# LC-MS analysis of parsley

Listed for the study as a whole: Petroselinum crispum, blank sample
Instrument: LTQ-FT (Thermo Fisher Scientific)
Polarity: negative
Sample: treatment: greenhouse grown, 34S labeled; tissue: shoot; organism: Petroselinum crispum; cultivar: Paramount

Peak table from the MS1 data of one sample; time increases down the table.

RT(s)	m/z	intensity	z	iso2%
2239	526.190	2.9e4	-	-
2239	581.575	2.9e4	-	-
2239	1285.342	2.3e4	2	-
2239	613.885	2.3e4	-	-
2239	552.498	1.9e4	-	-
2239	480.433	1.8e4	-	-
2239	1097.301	1.8e4	1	-
2239	579.194	1.7e4	1	-
2241	802.207	4.1e4	2	-
2241	639.141	3.7e4	1	-
2241	1122.290	3.1e4	2	-
2241	675.134	1.9e4	1	22
2243	1123.373	8.6e4	1	-
2243	933.289	7.7e4	1	16
2243	1125.343	7.0e4	1	-
2243	959.240	4.7e4	2	-
2243	339.167	3.8e4	1	-
2243	373.150	3.0e4	-	-
2243	979.331	2.9e4	1	-
2243	702.152	2.5e4	-	-
2243	531.184	2.3e4	1	61
2243	1137.353	2.2e4	1	-
2243	1279.825	2.1e4	-	-
2245	1147.374	4.5e4	1	20
2245	817.205	3.4e4	1	-
2245	755.335	2.0e4	1	-
2245	497.152	1.8e4	1	-
2247	857.200	1.1e5	1	8
2247	836.370	4.3e4	1	-
2247	539.235	4.0e4	1	-
2247	653.245	3.5e4	1	11
2247	771.199	3.4e4	1	-
2247	523.204	3.1e4	1	-
2247	945.419	3.1e4	1	13
2247	1013.314	2.7e4	1	-
2249	361.151	2.6e4	1	-
2249	437.203	2.6e4	1	-
2251	525.220	9.3e4	1	-
2251	479.214	4.0e4	1	-
2251	391.161	2.6e4	-	-
2251	563.163	2.3e4	1	-
2253	374.154	3.4e4	-	-
2253	857.274	2.2e4	1	-
2255	1101.368	2.3e4	1	-
2255	527.235	2.3e4	-	-
2255	433.172	2.1e4	-	-
2257	1379.355	3.0e4	-	-
2257	581.601	2.5e4	-	-
2257	759.309	2.5e4	1	-
2257	526.211	2.3e4	-	-
2257	650.023	2.2e4	-	-
2257	389.182	2.0e4	-	-
2257	895.385	1.9e4	1	-
2260	665.324	2.7e4	1	-
2260	473.109	2.6e4	1	-
2260	515.141	2.2e4	-	-
2262	487.146	3.7e4	1	-
2262	413.109	3.1e4	1	-
2262	579.267	2.7e4	1	-
2265	993.383	8.4e4	1	16
2265	1233.317	4.6e4	1	25
2265	605.173	3.6e4	1	-
2265	581.593	2.5e4	-	-
2265	526.204	2.5e4	-	-
2265	613.903	1.9e4	-	-
2265	480.448	1.8e4	-	-
2267	533.152	8.7e4	1	-
2267	863.320	8.3e4	1	-
2267	887.211	4.1e4	1	-
2267	755.183	3.8e4	1	-
2269	1071.322	4.0e4	1	-
2269	477.105	3.2e4	-	-
2269	651.157	2.6e4	1	-
2269	857.310	2.2e4	1	-
2269	511.204	2.1e4	-	-
2269	563.162	2.0e4	-	-
2272	609.204	4.3e4	1	-
2272	471.151	4.2e4	1	-
2272	951.408	3.7e4	1	-
2272	377.182	2.9e4	1	-
2272	547.168	2.5e4	-	-
2272	1157.359	2.1e4	1	-
2272	933.362	1.9e4	1	-
2274	542.162	4.9e4	1	-
2274	563.199	3.0e4	1	-
2274	540.166	2.6e4	-	-
2274	437.203	2.5e4	1	-
2274	815.299	2.4e4	1	-
2276	711.308	6.0e4	1	-
2276	483.209	4.0e4	-	-
2279	969.418	9.2e4	1	12
2279	665.303	2.6e4	1	-
2279	405.177	2.3e4	-	-
2279	503.178	2.0e4	-	-
2281	579.230	5.0e4	1	-
2281	637.272	2.6e4	1	-
2281	595.167	2.6e4	1	-
2281	1041.439	1.8e4	1	-
2281	535.240	1.8e4	-	-
2281	495.209	1.8e4	-	-
